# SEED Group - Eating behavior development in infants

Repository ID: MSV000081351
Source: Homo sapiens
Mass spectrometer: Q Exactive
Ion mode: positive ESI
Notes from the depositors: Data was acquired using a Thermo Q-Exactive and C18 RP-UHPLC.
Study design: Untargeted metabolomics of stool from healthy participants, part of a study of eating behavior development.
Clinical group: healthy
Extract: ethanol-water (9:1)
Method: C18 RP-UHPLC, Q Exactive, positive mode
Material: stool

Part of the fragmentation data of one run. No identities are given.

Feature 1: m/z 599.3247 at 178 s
	599.331 : 100
	540.271 : 9
	541.273 : 4
	482.265 : 3
	207.044 : 3
	233.059 : 2
	193.065 : 2
	483.271 : 1
	321.111 : 1
	277.086 : 1
	135.023 : 1
	481.262 : 1
	123.023 : 1

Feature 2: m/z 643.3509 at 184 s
	643.355 : 100
	584.296 : 7
	585.299 : 3
	207.045 : 3
	526.296 : 2
	193.066 : 2
	527.297 : 1
	233.060 : 1
	277.088 : 1
	164.072 : 1
	437.242 : 1
	632.913 : 1
	137.040 : 1
	123.024 : 1
	337.171 : 1
	89.060 : 1

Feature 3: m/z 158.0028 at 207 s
	125.002 : 100
	97.008 : 45
	106.992 : 42
	78.997 : 8

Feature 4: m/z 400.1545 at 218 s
	377.139 : 100
	359.128 : 43
	252.054 : 22
	378.142 : 8
	270.065 : 8
	89.059 : 7
	133.086 : 5

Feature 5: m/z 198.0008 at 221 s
	174.985 : 100
	198.001 : 39
	125.002 : 23
	166.075 : 13
	158.003 : 10
	106.992 : 10
	156.974 : 8
	157.070 : 7
	176.013 : 7
	175.080 : 6
	56.965 : 6
	84.960 : 5
	179.990 : 4

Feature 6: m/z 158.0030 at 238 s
	125.003 : 100
	97.008 : 44
	106.992 : 41
	78.997 : 8

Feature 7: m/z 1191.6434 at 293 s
	441.195 : 100
	423.184 : 57
	459.207 : 32
	367.225 : 31
	807.411 : 23
	405.175 : 15
	321.222 : 8
	413.201 : 8
	395.187 : 7
	442.198 : 6
	173.096 : 5
	349.216 : 5
	385.236 : 5
	424.189 : 5
	211.109 : 4
	147.080 : 4
	81.034 : 4
	236.299 : 4

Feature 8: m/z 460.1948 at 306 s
	391.146 : 100
	373.136 : 29
	414.162 : 18
	409.157 : 12
	392.149 : 9
	269.190 : 7
	89.060 : 6
	396.152 : 6

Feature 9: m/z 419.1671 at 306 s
	391.146 : 100
	373.135 : 41
	409.157 : 13
	392.150 : 8
	224.117 : 7
	414.162 : 6
	161.065 : 4
	355.123 : 4

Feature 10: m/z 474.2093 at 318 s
	405.162 : 100
	387.151 : 38
	428.177 : 15
	423.172 : 10
	406.165 : 8
	410.167 : 6
	369.139 : 5
	351.127 : 5
	173.132 : 4

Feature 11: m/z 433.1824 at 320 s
	405.162 : 100
	387.151 : 75
	387.653 : 14
	378.146 : 12
	406.165 : 11
	423.172 : 11
	351.128 : 9
	388.153 : 8
	369.140 : 7
	428.178 : 5
	396.157 : 4

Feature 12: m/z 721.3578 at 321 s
	405.162 : 100
	387.151 : 31
	601.360 : 16
	423.172 : 14
	250.989 : 9
	406.166 : 8
	583.349 : 7
	447.187 : 5
	232.979 : 5
	351.127 : 5

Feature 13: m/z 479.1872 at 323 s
	405.162 : 100
	409.155 : 28
	387.151 : 20
	428.177 : 15
	410.160 : 14
	423.173 : 13
	406.165 : 9
	161.132 : 8
	391.144 : 6
	351.127 : 4

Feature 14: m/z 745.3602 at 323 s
	405.162 : 100
	357.147 : 27
	387.151 : 26
	601.359 : 14
	423.173 : 12
	250.989 : 9
	406.165 : 9
	583.348 : 8
	232.979 : 5
	351.128 : 4

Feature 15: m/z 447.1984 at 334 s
	419.177 : 100
	401.167 : 66
	437.188 : 12
	420.181 : 10
	383.157 : 10
	365.144 : 6
	442.193 : 6
	402.173 : 5
	392.161 : 5
	249.185 : 4

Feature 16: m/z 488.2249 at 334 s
	419.177 : 100
	401.167 : 48
	437.188 : 11
	442.193 : 11
	420.181 : 9
	383.155 : 6
	365.143 : 5
	424.182 : 5
	402.170 : 5

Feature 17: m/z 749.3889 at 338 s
	419.177 : 100
	401.167 : 36
	437.188 : 16
	629.391 : 14
	250.989 : 9
	611.381 : 9
	420.180 : 8
	461.201 : 5
	232.979 : 5
	365.143 : 5
	89.060 : 4
	383.156 : 4

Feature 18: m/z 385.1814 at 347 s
	165.089 : 100
	385.177 : 27
	181.083 : 15
	119.085 : 8
	193.084 : 6

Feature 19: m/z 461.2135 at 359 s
	415.182 : 100
	433.193 : 87
	406.177 : 23
	397.172 : 17
	379.159 : 13
	416.185 : 11
	406.679 : 11
	434.196 : 10
	451.203 : 9
	415.684 : 8

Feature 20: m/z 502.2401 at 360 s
	415.182 : 100
	433.193 : 88
	397.171 : 12
	416.186 : 9
	434.196 : 8
	379.159 : 8
	451.203 : 7
	456.209 : 6
	438.198 : 6

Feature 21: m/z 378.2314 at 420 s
	355.216 : 100
	337.204 : 48
	373.226 : 11
	356.219 : 9
	227.201 : 5
	338.207 : 5
	378.231 : 4

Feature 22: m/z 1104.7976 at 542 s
	227.201 : 100
	199.168 : 27
	255.231 : 21
	89.060 : 6
	228.204 : 5

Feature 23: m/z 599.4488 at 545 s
	599.449 : 100
	287.146 : 1

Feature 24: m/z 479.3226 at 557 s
	479.323 : 100
	124.938 : 34
	98.984 : 10
	311.135 : 10
	411.458 : 3
	332.107 : 2
	80.067 : 2
	296.199 : 2
	214.216 : 2
	98.001 : 2

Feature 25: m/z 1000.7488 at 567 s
	227.201 : 100
	255.232 : 93
	199.169 : 15
	283.262 : 13
	228.204 : 6
	256.235 : 6
	89.060 : 4
